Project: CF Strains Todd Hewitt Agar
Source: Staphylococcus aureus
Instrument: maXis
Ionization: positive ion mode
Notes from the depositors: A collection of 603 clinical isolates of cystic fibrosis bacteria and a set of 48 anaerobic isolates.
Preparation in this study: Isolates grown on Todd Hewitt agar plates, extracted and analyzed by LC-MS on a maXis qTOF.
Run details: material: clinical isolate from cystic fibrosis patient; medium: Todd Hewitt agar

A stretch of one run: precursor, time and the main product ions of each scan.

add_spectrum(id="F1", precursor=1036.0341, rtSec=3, peaks={943.9921: 999, 944.9885: 462, 115.0361: 302, 526.5032: 123, 758.7057: 104, 115.0557: 88, 776.9385: 83, 946.0038: 68, 922.0054: 59, 527.0125: 54})

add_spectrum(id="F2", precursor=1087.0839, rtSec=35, peaks={922.0110: 999, 923.0173: 414, 166.0860: 222, 924.0195: 87, 234.1648: 78, 171.0620: 77, 647.7591: 67, 798.2948: 67, 725.6877: 64, 922.1768: 60, 120.0793: 52, 943.9778: 39})

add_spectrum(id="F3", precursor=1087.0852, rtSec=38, peaks={922.0091: 999, 923.0103: 233, 166.0854: 155, 120.0842: 135, 276.1502: 101, 922.1203: 81, 164.0874: 77, 721.0413: 77, 639.2617: 68, 923.2632: 68, 450.2406: 65, 918.6505: 61, 493.2791: 55, 924.0104: 51, 234.0862: 44})

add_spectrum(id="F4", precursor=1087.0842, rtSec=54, peaks={922.0071: 999, 923.0140: 319, 166.0857: 222, 924.0184: 64, 120.0845: 56, 146.0834: 38, 131.0480: 35, 362.1802: 29, 62.9101: 29, 107.0543: 28, 512.1984: 25, 227.0734: 25, 925.0043: 24, 921.5779: 23})

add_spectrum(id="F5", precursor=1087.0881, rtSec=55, peaks={922.0086: 999, 166.0864: 297, 923.0103: 276, 924.0076: 62, 188.0679: 38, 167.0933: 36, 120.0816: 31, 205.0964: 29, 834.2153: 27, 399.0804: 25, 633.8696: 24, 168.0761: 24, 921.9176: 24, 166.0644: 23, 662.1409: 23, 910.4193: 22, 927.3705: 22, 307.0606: 21})

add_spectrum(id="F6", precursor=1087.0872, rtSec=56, peaks={922.0091: 999, 923.0148: 164, 166.0862: 144, 924.0160: 38, 167.0899: 25, 922.1650: 24, 120.0868: 24})

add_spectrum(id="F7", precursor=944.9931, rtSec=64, peaks={944.9961: 999, 188.0692: 479, 853.2183: 437, 440.2319: 423, 696.6056: 423, 166.0795: 409, 495.2356: 402, 588.6549: 402, 422.1563: 396, 419.1962: 375, 777.7916: 375, 210.0541: 368, 761.2042: 368, 468.0665: 361, 668.1856: 361, 855.1065: 333, 287.2401: 326, 795.0061: 326, 204.0472: 319, 614.0717: 312, 672.0658: 312, 340.2028: 305, 746.3208: 305, 445.2514: 298, 596.4653: 298, 227.0823: 291, 602.1247: 291, 496.2979: 284, 769.1006: 284, 863.3811: 284, 531.1588: 277, 743.2447: 277, 331.1629: 271, 457.2187: 264, 613.0228: 264, 706.1559: 264})

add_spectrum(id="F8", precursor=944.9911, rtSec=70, peaks={944.9884: 999, 573.0747: 799, 227.0824: 787, 446.2758: 787, 681.0115: 774, 528.0573: 762, 538.6256: 749, 676.6090: 749, 550.1470: 737, 582.8672: 737, 525.3427: 724, 519.0781: 712, 476.2264: 700, 509.1573: 687, 639.8599: 687, 209.0873: 662, 263.0683: 662, 486.9275: 662, 676.3608: 662, 527.1531: 637, 123.0563: 625, 565.2446: 612, 176.0709: 600, 523.2216: 600, 465.1767: 587, 475.1837: 574, 618.0391: 574, 618.1428: 574, 862.4064: 574, 363.0472: 562, 511.2902: 562, 281.0077: 549, 383.1471: 549, 407.1510: 537, 541.0922: 537, 652.9858: 524})

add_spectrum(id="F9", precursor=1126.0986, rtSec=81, peaks={205.0985: 999, 188.0694: 642, 169.0931: 175, 829.2277: 163, 203.0502: 146, 206.1004: 144, 922.0108: 144, 458.2524: 141, 410.1649: 133, 921.9123: 129, 204.9627: 127, 978.1551: 125, 210.0888: 122, 250.1164: 122, 465.2023: 120, 848.5969: 120, 845.0969: 118, 223.1008: 116, 789.5060: 116, 1040.6047: 114, 265.0388: 110, 741.9611: 110, 1034.0293: 110, 276.1237: 108, 739.1209: 108, 221.0951: 106, 956.6691: 106, 269.0671: 101, 479.5029: 97, 841.9791: 97, 923.0301: 97, 984.2825: 95, 190.0849: 93, 689.0865: 91, 833.6415: 91, 146.0653: 89})

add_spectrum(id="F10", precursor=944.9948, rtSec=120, peaks={944.9918: 999, 671.6227: 370, 921.9844: 321, 243.0627: 317, 742.3183: 302, 208.0593: 288, 736.1620: 283, 249.0662: 278, 706.1295: 278, 405.1716: 273, 669.5944: 273, 417.2326: 268, 577.1553: 268, 789.0757: 263, 812.1825: 244, 562.1906: 234, 251.0718: 229, 309.0504: 229, 463.1592: 224, 587.2908: 224, 594.1081: 219, 714.0490: 219, 627.1308: 214, 499.2030: 205, 941.9688: 200, 769.3597: 180, 773.9377: 175, 191.0041: 171, 435.1414: 171, 479.2112: 171, 816.1020: 166, 824.9111: 166, 738.0348: 161, 757.5229: 161, 283.1042: 156, 747.0488: 156})

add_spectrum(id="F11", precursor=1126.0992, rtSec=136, peaks={205.0970: 999, 188.0721: 569, 921.9985: 348, 206.1018: 145, 834.9966: 113, 744.9206: 103, 85.8859: 94, 366.1217: 90, 405.1237: 87, 641.0018: 87, 871.6724: 87, 943.9714: 85, 530.1057: 83, 265.1391: 81, 869.6605: 81, 118.0646: 80, 189.0676: 78, 211.0956: 78, 271.1483: 74, 478.5283: 74, 831.6625: 74, 944.0169: 74, 146.0586: 73, 884.9045: 73, 276.1696: 71, 200.8820: 67, 579.2253: 66, 829.0103: 64, 524.2041: 63, 202.0728: 60, 250.1184: 60, 395.1981: 60, 189.0120: 58, 203.0537: 58, 799.8904: 58, 886.7150: 58})

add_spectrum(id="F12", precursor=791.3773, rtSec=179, peaks={215.1391: 999, 431.2124: 673, 502.2875: 522, 530.2841: 500, 791.3740: 490, 244.0923: 488, 316.1482: 422, 262.1013: 385, 512.2712: 358, 641.3150: 358, 215.1072: 341, 445.1965: 341, 316.1824: 334, 528.2303: 322, 133.0606: 309, 413.2048: 305, 344.1464: 296, 211.1475: 285, 659.3270: 277, 477.1970: 275, 217.1190: 258, 546.2441: 241, 417.1901: 238, 269.1844: 228, 577.2578: 226, 532.3140: 219, 432.2257: 215, 407.2296: 205, 399.1887: 198, 631.3162: 190, 485.2680: 189, 508.2572: 187, 560.2496: 187, 578.2470: 187, 217.0826: 183, 245.0976: 183})

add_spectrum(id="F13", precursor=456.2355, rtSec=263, peaks={136.0770: 999, 235.1431: 441, 229.1551: 415, 263.1414: 253, 229.0972: 251, 217.1384: 230, 392.7358: 211, 155.0863: 181, 319.1547: 181, 385.6765: 178, 130.0652: 176, 225.0708: 166, 250.0743: 166, 86.0997: 164, 169.0982: 164, 160.0744: 162, 338.1671: 162, 383.2537: 162, 227.0973: 160, 381.6968: 160, 325.1613: 157, 147.0758: 155, 342.1783: 155, 413.2061: 155, 454.2480: 155, 112.0098: 152, 117.0947: 152, 136.9246: 152, 137.1294: 152, 385.2628: 152, 267.1303: 150, 348.1578: 150, 377.8731: 150, 437.2173: 150, 443.2360: 148})

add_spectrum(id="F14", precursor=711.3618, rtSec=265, peaks={428.2143: 999, 331.1539: 305, 230.1165: 254, 244.1273: 254, 213.1352: 208, 326.2066: 193, 215.1348: 191, 391.2340: 185, 245.1328: 183, 709.3743: 183, 698.3929: 179, 323.1703: 177, 586.2990: 165, 708.4124: 163, 424.2217: 161, 430.2257: 155, 488.2882: 151, 172.1781: 150, 344.1818: 150, 189.0804: 147, 559.8132: 147, 651.8737: 144, 708.3388: 144, 599.3187: 142, 408.1724: 140, 535.3226: 140, 378.1708: 138, 382.8864: 138, 212.1064: 136, 551.2828: 136, 605.4714: 136, 590.4990: 134, 86.0982: 132, 227.1028: 132, 395.1941: 130, 497.7607: 130})

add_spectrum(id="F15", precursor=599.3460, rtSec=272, peaks={473.2754: 999, 474.2778: 301, 230.1127: 291, 296.1947: 240, 342.1833: 238, 331.1597: 189, 245.1276: 137, 376.2274: 134, 121.0840: 111, 395.2660: 111, 430.2322: 110, 360.1943: 108, 572.3447: 108, 496.3176: 107, 195.0754: 100, 326.2170: 96, 383.2275: 93, 590.3362: 90, 229.1550: 82, 412.2243: 81, 120.0833: 78, 126.0561: 78, 186.0855: 75, 412.2895: 75, 252.0999: 73, 316.1539: 73, 527.2933: 73, 147.0738: 70, 465.1853: 70, 227.1231: 69, 385.2076: 69, 497.3142: 69, 264.9385: 68, 126.0960: 67, 279.1679: 67, 397.2502: 67})

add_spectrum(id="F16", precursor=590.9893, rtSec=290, peaks={200.1386: 999, 155.1177: 287, 228.1362: 207, 183.1153: 136, 473.2730: 106, 514.9566: 105, 347.1433: 101, 201.1416: 98, 515.2216: 91, 536.7768: 90, 154.9539: 87, 293.0473: 87, 427.2692: 87, 167.1238: 83, 563.3082: 82, 513.7832: 81, 452.2503: 79, 516.9603: 75, 86.0978: 74, 474.7262: 74, 450.2487: 73, 455.2315: 73, 116.0718: 72, 87.0986: 71, 98.0655: 71, 417.6834: 71, 482.9304: 71, 498.2440: 71, 515.2787: 71, 222.1159: 70, 321.1715: 70, 418.1955: 70, 451.2278: 70, 529.2957: 70, 374.1877: 69, 515.6007: 69})

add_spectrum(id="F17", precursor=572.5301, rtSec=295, peaks={526.5065: 999, 131.0027: 325, 229.1553: 277, 129.1026: 213, 98.9810: 205, 213.1307: 202, 149.0110: 192, 279.1708: 184, 291.8097: 181, 117.0751: 176, 214.0750: 173, 276.1696: 173, 483.2490: 173, 233.1222: 170, 304.9470: 170, 175.1013: 168, 246.1225: 165, 515.0905: 165, 497.9820: 163, 142.1302: 160, 209.0928: 160, 384.9816: 160, 498.4834: 157, 132.9986: 155, 222.1208: 152, 377.1196: 152, 409.0138: 152, 421.7314: 152, 489.5932: 152, 507.4983: 152, 508.0000: 152, 95.0242: 149, 346.8679: 149, 261.0278: 146, 493.7058: 146, 431.0742: 144})

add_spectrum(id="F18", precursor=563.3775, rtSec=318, peaks={563.3740: 999, 153.0396: 177, 320.1570: 169, 246.2537: 160, 149.0111: 152, 314.2126: 145, 221.1275: 143, 229.1631: 141, 471.0129: 141, 301.1544: 131, 158.1326: 129, 99.0483: 124, 116.0707: 124, 319.0517: 122, 177.7816: 120, 368.9304: 118, 440.9955: 118, 193.1421: 116, 234.1372: 116, 271.0107: 116, 123.1180: 114, 275.1038: 114, 426.9529: 114, 237.1767: 112, 411.0510: 112, 380.0441: 110, 435.0957: 110, 533.4800: 110, 276.1170: 107, 436.1745: 107, 263.8943: 103, 390.1910: 103, 236.0208: 101, 481.0886: 99, 171.0556: 97, 150.0589: 95})

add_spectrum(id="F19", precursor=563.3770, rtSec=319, peaks={563.3758: 999, 139.1153: 135, 292.1667: 134, 398.1359: 125, 195.1170: 114, 218.1256: 113, 155.0258: 111, 96.0834: 108, 324.2822: 105, 183.1494: 103, 443.1400: 103, 243.9135: 101, 466.2363: 100, 547.8087: 95, 171.1519: 93, 149.0112: 92, 468.2560: 90, 309.2183: 88, 412.9679: 88, 216.1366: 87, 257.9602: 87, 351.0535: 87, 351.1429: 87, 451.4731: 87, 236.9809: 85, 402.0287: 85, 434.9384: 85, 480.9275: 85, 253.1362: 84, 375.9859: 84, 233.1892: 82, 244.1338: 82, 326.1357: 82, 369.9805: 82, 448.1212: 82, 86.0960: 80})

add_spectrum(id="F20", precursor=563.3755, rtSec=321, peaks={563.3777: 999, 456.2799: 282, 129.1005: 207, 340.0526: 136, 339.2063: 131, 463.5659: 131, 241.1550: 124, 130.0509: 118, 395.0598: 118, 330.9713: 116, 447.0151: 115, 334.8742: 113, 269.0443: 107, 111.0441: 106, 124.0351: 106, 249.1164: 106, 423.0964: 106, 316.1255: 104, 325.0272: 102, 456.3224: 102, 131.0048: 100, 140.0689: 100, 415.1400: 100, 293.1836: 98, 356.0398: 98, 361.2048: 96, 246.9718: 95, 532.5986: 95, 230.0488: 91, 250.1624: 91, 333.1267: 91, 381.2427: 91, 383.9958: 89, 294.1749: 87, 550.1982: 87, 177.0614: 86})

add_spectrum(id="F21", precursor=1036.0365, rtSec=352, peaks={943.9873: 999, 115.0400: 296, 944.9843: 234, 944.0688: 183, 727.1342: 167, 453.1893: 155, 944.1617: 139, 704.0923: 137, 748.2776: 135, 959.0380: 135, 454.2568: 133, 82.9418: 127, 526.5235: 125, 443.0396: 121, 618.0984: 111, 879.8778: 111, 881.8619: 107, 945.9930: 107, 747.1741: 101, 527.0117: 99, 802.6592: 97, 830.7227: 97, 140.0642: 95, 529.4241: 93, 757.4850: 91, 767.0846: 91, 178.1238: 89, 608.1503: 89, 800.9761: 89, 344.1782: 87, 632.0994: 87, 633.1244: 87, 700.5994: 87, 397.2836: 85, 455.2021: 85, 782.1892: 85})

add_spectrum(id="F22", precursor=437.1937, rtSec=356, peaks={437.1921: 999, 143.0990: 136, 262.0247: 135, 149.1350: 131, 251.0971: 113, 190.9548: 109, 202.1109: 107, 184.9888: 106, 259.0662: 104, 355.1177: 104, 344.9937: 102, 345.1562: 98, 271.1451: 96, 287.1156: 96, 433.4927: 96, 134.9915: 95, 409.8671: 95, 207.9731: 93, 129.1050: 91, 217.0465: 91, 269.0737: 91, 381.3243: 91, 389.3042: 89, 263.1264: 87, 343.1463: 87, 252.9370: 86, 270.9389: 86, 395.0717: 86, 412.1361: 86, 100.0201: 82, 114.0896: 82, 189.0640: 82, 276.9601: 80, 184.9590: 78, 262.1309: 78, 304.9787: 75})

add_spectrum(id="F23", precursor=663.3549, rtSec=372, peaks={663.3557: 999, 437.1930: 383, 438.1960: 290, 340.1625: 221, 215.1497: 159, 538.1366: 129, 181.0196: 126, 232.0431: 116, 385.2941: 111, 161.0989: 110, 425.9965: 106, 449.9958: 106, 119.0843: 100, 559.5966: 100, 135.0793: 98, 365.0999: 98, 432.6611: 98, 581.8837: 95, 318.9985: 93, 551.0845: 93, 586.4626: 93, 366.1027: 90, 660.9273: 90, 294.1033: 85, 371.2097: 85, 501.3107: 85, 531.1223: 85, 215.0215: 81, 271.0730: 81, 543.3186: 81, 209.1217: 80, 366.1674: 80, 440.1945: 80, 453.0753: 80, 151.0053: 78, 347.0867: 78})

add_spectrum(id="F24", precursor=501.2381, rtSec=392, peaks={353.1619: 999, 335.1532: 719, 409.1899: 426, 317.1417: 265, 410.1909: 180, 336.1599: 166, 408.9378: 99, 282.0550: 98, 317.2292: 91, 411.1889: 91, 371.1906: 89, 407.1865: 87, 305.1348: 84, 323.1609: 80, 197.9597: 78, 202.1095: 78, 162.0615: 77, 353.2014: 75, 410.2615: 75, 246.7563: 74, 318.1529: 73, 341.1569: 71, 370.0870: 71, 447.2757: 71, 131.0020: 68, 259.1621: 68, 337.1536: 67, 471.2029: 67, 272.2788: 66, 353.0901: 66, 354.1624: 66, 428.2602: 66, 355.1698: 64, 355.7922: 60, 358.2149: 57, 242.2119: 54})

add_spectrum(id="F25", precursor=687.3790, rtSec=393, peaks={409.1890: 999, 335.1538: 272, 410.1955: 156, 353.1616: 95, 317.1454: 88, 334.8852: 74, 408.7892: 74, 354.1630: 69, 250.0618: 68, 306.2297: 68, 543.1194: 68, 140.0666: 63, 523.1169: 60, 270.2489: 58, 470.9527: 56, 508.1036: 56, 134.0876: 54, 334.9797: 54, 627.3452: 54, 457.0871: 53, 411.2406: 52, 591.5381: 52, 109.9470: 51, 685.3054: 51, 244.8613: 50, 595.3174: 50, 612.1079: 50, 596.3412: 49, 197.1326: 48, 485.5242: 48, 593.0477: 48, 155.0827: 47, 554.0472: 47, 213.1716: 46, 333.8964: 46, 336.1535: 46})

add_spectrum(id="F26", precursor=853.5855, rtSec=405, peaks={853.5814: 999, 808.0065: 195, 117.0923: 162, 322.1160: 146, 176.1366: 142, 431.0494: 142, 593.8992: 140, 791.0811: 132, 808.9969: 130, 850.7689: 128, 300.2612: 122, 791.9983: 120, 552.4988: 114, 709.3443: 108, 297.1930: 106, 664.4750: 102, 765.0916: 102, 540.9527: 100, 730.2026: 100, 151.0100: 97, 821.4255: 95, 501.2923: 93, 665.8490: 93, 838.3825: 91, 551.5366: 87, 293.2206: 85, 850.0267: 85, 117.0662: 83, 276.1299: 81, 309.2004: 81, 319.8046: 81, 544.8992: 81, 351.2802: 79, 715.1537: 79, 412.0952: 77, 491.8434: 77})

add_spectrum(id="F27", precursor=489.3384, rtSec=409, peaks={489.3398: 999, 231.1685: 164, 184.8831: 162, 158.0200: 152, 366.8863: 148, 155.0553: 145, 303.1202: 141, 371.1902: 138, 305.1518: 134, 419.0981: 134, 165.1022: 131, 346.1980: 131, 224.0398: 127, 372.0793: 127, 133.0605: 122, 208.9749: 122, 293.1968: 122, 133.9747: 120, 176.0733: 120, 215.1467: 120, 229.1568: 117, 233.0159: 117, 123.1179: 115, 284.9265: 113, 437.3083: 113, 223.0560: 110, 341.8398: 110, 234.1431: 106, 285.9744: 106, 361.1893: 106, 219.1070: 103, 252.1216: 103, 369.2165: 101, 486.2646: 98, 384.7397: 96, 149.0159: 94})

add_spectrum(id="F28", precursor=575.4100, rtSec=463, peaks={575.4116: 999, 573.3485: 165, 135.0006: 140, 215.0330: 138, 165.1022: 136, 413.2139: 127, 527.0111: 127, 304.9575: 118, 234.1097: 116, 383.2362: 116, 232.1216: 113, 107.9694: 109, 117.9544: 109, 480.4650: 109, 306.0555: 105, 309.1586: 105, 369.1555: 102, 183.1465: 100, 461.2229: 98, 538.0577: 98, 353.1869: 96, 410.7848: 96, 350.3049: 91, 151.0076: 87, 311.1401: 87, 288.0896: 85, 475.1809: 85, 404.7393: 82, 549.3633: 82, 573.2740: 82, 163.9675: 80, 330.3637: 80, 380.2028: 80, 441.3085: 80, 356.9215: 73, 360.0493: 71})

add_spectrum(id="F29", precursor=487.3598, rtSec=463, peaks={487.3586: 999, 291.1334: 174, 377.2085: 152, 115.0385: 130, 190.9875: 128, 274.1022: 124, 292.1461: 109, 132.9922: 103, 281.1140: 103, 273.1210: 97, 292.1732: 95, 350.2342: 95, 177.0863: 93, 218.0813: 93, 256.8915: 93, 191.0727: 91, 375.1842: 91, 426.0782: 87, 345.1411: 85, 324.1817: 81, 216.9203: 79, 145.1105: 77, 245.1255: 77, 184.9156: 73, 285.1347: 73, 285.9375: 71, 368.3462: 71, 412.2245: 71, 485.4936: 65, 202.8845: 63, 316.8679: 63, 380.3230: 63, 357.2333: 59, 439.2312: 59, 295.1916: 57, 416.1894: 57})

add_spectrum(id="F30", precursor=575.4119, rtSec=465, peaks={575.4101: 999, 148.9455: 117, 485.2790: 102, 182.0129: 100, 204.1465: 100, 273.0106: 100, 288.9980: 98, 107.9777: 97, 438.8521: 97, 98.9770: 93, 256.8723: 93, 445.2092: 93, 120.9570: 92, 466.2788: 90, 181.9539: 88, 431.0495: 88, 393.7842: 85, 573.3569: 85, 176.0733: 80, 244.9544: 78, 487.3438: 75, 272.9876: 73, 188.0429: 71, 409.8425: 70, 507.4984: 70, 428.0583: 66, 246.9559: 63, 338.9644: 63, 356.8877: 63, 486.9927: 63, 573.4406: 63, 224.0785: 61, 404.8873: 61, 294.2497: 58, 190.0025: 54, 149.0062: 51})
